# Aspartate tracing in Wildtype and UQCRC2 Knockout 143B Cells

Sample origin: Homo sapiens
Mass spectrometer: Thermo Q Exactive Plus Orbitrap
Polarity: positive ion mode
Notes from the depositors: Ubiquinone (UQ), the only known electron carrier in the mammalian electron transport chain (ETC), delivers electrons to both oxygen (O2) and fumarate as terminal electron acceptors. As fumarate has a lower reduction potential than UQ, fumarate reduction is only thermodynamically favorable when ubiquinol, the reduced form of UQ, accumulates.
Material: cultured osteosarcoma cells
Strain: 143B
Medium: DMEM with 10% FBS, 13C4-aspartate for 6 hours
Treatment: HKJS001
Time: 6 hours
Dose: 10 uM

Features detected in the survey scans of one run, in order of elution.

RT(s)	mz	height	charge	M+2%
28	528.409	2.9e4	-	-
29	212.091	1.8e5	-	-
29	215.150	7.9e4	-	-
29	148.112	3.5e4	-	-
29	159.157	3.4e4	-	-
29	201.142	3.2e4	-	-
29	364.226	3.0e4	-	-
29	700.425	2.9e4	-	-
31	116.118	3.5e4	-	-
31	364.341	2.9e4	-	-
32	440.357	4.2e4	-	-
32	169.170	3.8e4	-	-
32	93.041	3.4e4	-	-
32	122.060	3.3e4	-	-
32	214.180	3.3e4	-	-
34	207.017	7.2e4	-	-
34	165.102	4.0e4	-	-
34	192.102	3.3e4	-	-
34	164.143	2.6e4	-	-
35	241.169	5.4e4	-	-
35	436.341	2.7e4	-	-
37	382.041	1.1e5	-	-
37	290.074	8.9e4	-	-
37	214.142	6.3e4	-	-
37	185.128	5.8e4	-	-
37	127.112	4.4e4	-	-
37	170.137	4.0e4	-	-
37	210.028	4.0e4	-	-
37	212.081	3.8e4	-	-
37	257.164	3.8e4	-	-
37	158.165	3.7e4	-	-
37	262.180	3.2e4	-	-
37	95.049	2.8e4	-	-
38	202.122	4.9e4	-	-
38	228.136	3.9e4	-	-
38	123.117	3.1e4	-	-
39	892.539	4.2e4	-	-
39	304.190	3.8e4	-	-
39	195.138	3.3e4	-	-
39	251.070	3.2e4	-	-
39	134.071	3.2e4	-	-
39	158.082	3.2e4	-	-
39	213.112	2.8e4	-	-
39	433.254	2.5e4	-	-
41	222.185	3.1e4	-	-
41	394.188	2.6e4	-	-
42	904.828	3.7e4	-	-
42	90.018	3.0e4	-	-
44	308.279	4.2e4	-	-
45	193.002	4.3e4	-	-
45	106.086	3.2e4	-	-
45	162.091	3.2e4	-	-
45	206.190	2.8e4	-	-
47	89.073	3.8e4	-	-
47	672.409	3.2e4	-	-
48	193.095	3.6e4	-	-
48	149.013	3.4e4	-	-
48	212.108	2.8e4	-	-
48	838.782	2.6e4	-	-
50	437.164	4.1e4	-	-
50	684.201	3.7e4	-	-
50	157.097	3.1e4	-	-
50	206.117	3.0e4	-	-
50	264.195	2.8e4	-	-
50	163.123	2.8e4	-	-
51	458.383	3.1e4	-	-
51	227.175	2.8e4	-	-
53	147.055	4.6e4	-	-
53	216.151	4.3e4	-	-
53	73.029	4.0e4	-	-
53	146.165	3.9e4	-	-
53	134.060	3.6e4	-	-
53	637.466	3.5e4	-	-
53	195.088	3.4e4	-	-
53	126.066	3.3e4	-	-
53	195.138	3.0e4	-	-
53	125.082	2.7e4	-	-
54	382.041	1.0e5	-	-
54	147.092	4.5e4	-	-
54	256.175	4.0e4	-	-
54	282.279	3.4e4	-	-
54	210.112	3.3e4	-	-
54	384.221	3.2e4	-	-
56	130.155	4.8e4	-	-
56	251.185	4.2e4	-	-
56	165.091	3.1e4	-	-
56	89.025	2.8e4	-	-
57	229.235	5.0e4	-	-
57	147.984	4.1e4	-	-
57	296.170	4.0e4	-	-
57	270.214	3.8e4	-	-
57	440.357	3.6e4	-	-
57	215.143	3.6e4	-	-
57	122.060	3.1e4	-	-
57	76.076	3.1e4	-	-
57	864.798	2.9e4	-	-
57	187.107	2.8e4	-	-
58	171.156	5.2e4	-	-
58	257.164	4.6e4	-	-
58	716.435	3.5e4	-	-
58	192.102	2.8e4	-	-
58	282.191	2.6e4	-	-
60	565.352	3.4e4	-	-
61	227.175	2.9e4	-	-
63	214.159	4.8e4	-	-
63	260.193	4.1e4	-	-
63	176.093	3.3e4	-	-
63	520.332	3.1e4	-	-
64	212.105	7.4e4	-	-
64	144.102	3.7e4	-	-
64	499.313	3.6e4	-	-
64	90.055	3.2e4	-	-
64	242.174	2.9e4	-	-
66	214.142	5.1e4	-	-
66	308.279	3.9e4	-	-
66	271.226	3.8e4	-	-
66	193.143	3.5e4	-	-
66	223.169	3.1e4	-	-
67	120.089	4.4e4	-	-
67	267.195	3.2e4	-	-
67	470.420	2.8e4	-	-
67	157.988	2.8e4	-	-
69	130.154	5.7e4	-	-
69	684.201	4.0e4	-	-
69	168.123	3.2e4	-	-
69	304.175	2.9e4	-	-
69	838.781	2.9e4	-	-
69	394.189	2.4e4	-	-
70	382.041	5.5e4	-	-
70	226.180	4.0e4	-	-
70	152.100	3.9e4	-	-
70	192.175	3.6e4	-	-
70	262.180	3.1e4	-	-
70	304.299	3.0e4	-	-
72	103.956	1.8e5	-	-
72	105.954	1.1e5	-	-
72	138.055	4.0e4	-	-
73	88.079	5.5e4	-	-
73	251.070	4.0e4	-	-
73	128.953	3.8e4	-	-
73	212.081	3.8e4	-	-
73	304.190	3.4e4	-	-
73	148.097	3.2e4	-	-
73	126.066	3.0e4	-	-
74	151.075	4.0e4	-	-
74	134.060	3.7e4	-	-
74	212.164	3.5e4	-	-
74	528.409	3.4e4	-	-
74	268.139	3.1e4	-	-
76	187.096	5.1e4	-	-
76	141.983	4.8e4	-	-
76	235.913	4.0e4	-	-
76	125.096	4.0e4	-	-
76	90.018	3.2e4	-	-
76	123.117	3.2e4	-	-
76	134.071	2.7e4	-	-
77	445.164	4.4e4	-	-
77	235.205	3.3e4	-	-
77	126.128	2.8e4	-	-
79	572.487	3.4e4	-	-
79	137.025	3.4e4	-	-
79	148.112	3.0e4	-	-
79	157.097	2.6e4	-	-
80	408.243	6.3e4	-	-
80	217.161	5.2e4	-	-
80	423.182	4.9e4	-	-
80	220.133	4.1e4	-	-
80	206.117	3.4e4	-	-
85	902.574	2.4e5	1	-
85	577.519	2.3e5	1	-
85	887.563	2.2e5	1	-
85	836.543	2.2e5	1	-
85	762.528	1.7e5	-	-
85	339.289	1.7e5	-	-
85	840.573	1.5e5	-	-
85	603.534	1.4e5	-	-
85	599.503	1.4e5	-	-
85	788.544	1.4e5	-	-
85	313.273	1.3e5	-	-
85	885.547	1.3e5	1	-
85	812.543	1.3e5	-	-
85	363.237	9.3e4	-	-
85	876.560	9.1e4	-	-
85	324.620	8.6e4	-	-
85	361.273	5.9e4	-	-
86	778.536	2.4e5	1	-
86	369.351	2.1e5	-	-
86	81.394	1.9e5	-	-
86	84.284	1.7e5	-	-
86	878.569	1.7e5	-	-
86	790.567	1.6e5	1	-
86	350.206	1.3e5	-	-
86	852.554	1.3e5	-	-
86	504.323	1.3e5	-	-
86	828.553	1.3e5	1	-
86	334.478	1.2e5	-	-
86	531.406	9.9e4	-	-
88	680.480	2.4e5	1	-
88	740.521	2.3e5	1	-
88	89.842	2.3e5	-	-
88	882.598	2.1e5	1	-
88	87.399	2.1e5	-	-
88	86.951	2.0e5	-	-
88	84.619	2.0e5	-	-
88	764.521	1.7e5	1	-
88	884.613	1.6e5	1	-
88	820.583	1.6e5	1	-
88	89.618	1.5e5	-	-
88	716.522	1.5e5	-	-
88	886.629	1.3e5	-	-
88	464.373	1.2e5	-	-
88	728.522	1.1e5	-	-
88	790.535	1.1e5	1	-
88	92.509	1.1e5	-	-
88	334.729	9.2e4	-	-
88	722.509	8.2e4	-	-
88	89.730	8.2e4	-	-
88	774.541	7.7e4	-	-
88	171.143	6.7e4	-	-
89	776.556	2.3e5	1	-
89	678.506	2.1e5	1	-
89	692.522	1.4e5	-	-
89	764.557	1.1e5	-	-
89	818.568	9.4e4	-	-
89	738.542	8.7e4	-	-
90	778.572	2.2e5	-	-
90	822.598	2.2e5	1	-
90	742.573	2.0e5	-	-
90	742.536	1.8e5	1	-
90	89.954	1.1e5	-	-
90	92.733	8.4e4	-	-
90	816.587	6.6e4	-	-
90	88.289	6.3e4	-	-
90	806.600	5.6e4	-	-
92	81.618	2.3e5	-	-
92	87.176	2.0e5	-	-
92	798.597	2.0e5	1	-
92	675.542	1.9e5	-	-
92	90.066	1.7e5	-	-
92	690.541	1.6e5	1	-
92	78.504	1.5e5	-	-
92	81.506	1.4e5	-	-
92	84.396	1.4e5	-	-
92	689.559	1.3e5	-	-
92	781.592	1.1e5	-	-
92	664.527	1.1e5	-	-
92	824.614	1.1e5	-	-
92	87.063	9.9e4	-	-
92	87.287	9.4e4	-	-
92	90.178	9.3e4	-	-
92	85.398	9.2e4	-	-
92	82.952	7.6e4	-	-
92	611.184	7.5e4	-	-
92	130.154	7.4e4	-	-
92	488.394	6.8e4	-	-
92	78.615	6.3e4	-	-
93	449.348	2.1e5	1	-
93	840.641	1.7e5	-	-
93	78.174	1.5e5	-	-
93	782.602	1.4e5	1	-
93	888.644	1.0e5	-	-
95	732.587	2.1e5	1	-
95	87.511	1.7e5	-	-
95	819.607	1.7e5	-	-
95	779.576	1.3e5	-	-
95	758.601	1.2e5	-	-
95	343.198	1.1e5	-	-
95	81.730	1.0e5	-	-
95	776.607	1.0e5	-	-
95	730.572	9.2e4	-	-
95	743.576	8.6e4	-	-
95	505.410	8.5e4	-	-
95	125.000	8.1e4	-	-
95	890.660	6.5e4	-	-
96	780.588	1.9e5	-	-
96	101.108	1.7e5	-	-
96	153.138	1.3e5	-	-
96	203.121	1.0e5	-	-
96	84.732	9.4e4	-	-
96	190.144	8.9e4	-	-
96	150.128	6.2e4	-	-
96	78.286	6.1e4	-	-
98	800.614	2.2e5	1	-
98	287.148	9.1e4	-	-
99	81.618	2.4e5	-	-
99	243.684	1.7e5	-	-
99	348.201	1.5e5	-	-
99	82.956	1.4e5	-	-
99	835.665	5.6e4	-	-
99	83.067	5.6e4	-	-
99	717.590	5.4e4	-	-
99	253.216	4.7e4	-	-
101	522.355	2.0e5	1	-
101	824.650	2.0e5	-	-
101	731.605	1.5e5	-	-
101	848.650	9.4e4	-	-
101	80.065	6.0e4	-	-
101	120.066	5.4e4	-	-
102	186.185	6.2e4	-	-
103	332.206	1.1e5	-	-
103	850.666	8.5e4	-	-
103	788.670	7.8e4	-	-
103	188.107	7.3e4	-	-
103	867.663	7.3e4	-	-
103	359.163	7.2e4	-	-
103	892.676	7.1e4	-	-
103	734.600	6.9e4	-	-
105	159.065	1.4e5	-	-
105	825.654	1.2e5	-	-
105	785.650	1.1e5	-	-
105	87.623	9.9e4	-	-
105	139.075	7.4e4	-	-
105	544.339	7.1e4	-	-
105	841.647	6.5e4	-	-
106	121.101	1.2e5	-	-
106	816.643	1.1e5	-	-
106	290.142	9.0e4	-	-
106	123.117	7.7e4	-	-
106	324.216	6.9e4	-	-
106	124.076	6.8e4	-	-
106	193.159	5.3e4	-	-
106	183.070	5.2e4	-	-
106	308.279	5.2e4	-	-
106	404.206	5.0e4	-	-
108	172.169	2.5e5	-	-
108	212.084	8.0e4	-	-
108	802.628	7.5e4	-	-
108	225.196	6.1e4	-	-
108	263.149	6.0e4	-	-
108	279.231	5.7e4	-	-
109	195.138	1.1e5	-	-
109	183.074	1.1e5	-	-
109	309.226	7.6e4	-	-
109	367.132	6.6e4	-	-
109	181.122	6.5e4	-	-
109	156.050	6.2e4	-	-
109	159.157	5.5e4	-	-
111	331.204	1.6e5	-	-
111	760.613	1.2e5	1	-
111	228.196	1.1e5	-	-
111	192.138	1.1e5	-	-
111	139.135	9.4e4	-	-
111	139.112	9.3e4	-	-
111	174.131	6.6e4	-	-
111	799.668	6.5e4	-	-
111	211.133	6.2e4	-	-
111	177.127	5.2e4	-	-
111	608.384	4.8e4	-	-
111	124.112	4.7e4	-	-
112	97.065	1.6e5	-	-
112	95.086	1.5e5	-	-
112	111.081	1.0e5	-	-
112	137.096	8.3e4	-	-
112	125.096	8.2e4	-	-
112	271.178	8.2e4	-	-
112	422.274	8.0e4	-	-
112	219.122	7.9e4	-	-
112	151.112	6.5e4	-	-
112	173.165	4.9e4	-	-
112	179.106	4.1e4	-	-
114	564.358	1.1e5	-	-
114	184.189	9.3e4	-	-
114	169.086	9.3e4	-	-
114	426.269	8.2e4	-	-
114	245.164	7.5e4	-	-
114	207.095	7.2e4	-	-
114	209.153	6.4e4	-	-
114	109.065	6.4e4	-	-
114	231.149	5.7e4	-	-
114	189.122	4.8e4	-	-
114	168.138	4.8e4	-	-
114	320.207	4.5e4	-	-
114	90.409	3.9e4	-	-
115	476.306	2.2e5	1	-
115	787.663	1.5e5	-	-
115	520.332	1.3e5	-	-
115	434.210	1.3e5	-	-
115	410.274	1.3e5	-	-
115	775.638	1.1e5	-	-
115	422.173	9.8e4	-	-
115	306.191	8.4e4	-	-
115	99.044	7.2e4	-	-
115	107.086	7.2e4	-	-
115	251.185	5.6e4	-	-
115	842.660	5.4e4	-	-
115	200.164	5.0e4	-	-
116	273.091	1.4e5	-	-
116	230.248	1.3e5	-	-
116	364.233	9.9e4	-	-
116	300.289	9.4e4	-	-
116	115.075	8.4e4	-	-
116	274.274	7.1e4	-	-
118	282.279	1.0e5	-	-
118	286.165	8.5e4	-	-
119	180.102	2.3e5	-	-
119	120.081	1.8e5	-	-
119	183.101	7.3e4	-	-
119	212.105	5.5e4	-	-
119	114.055	4.3e4	-	-
121	343.295	1.4e5	-	-
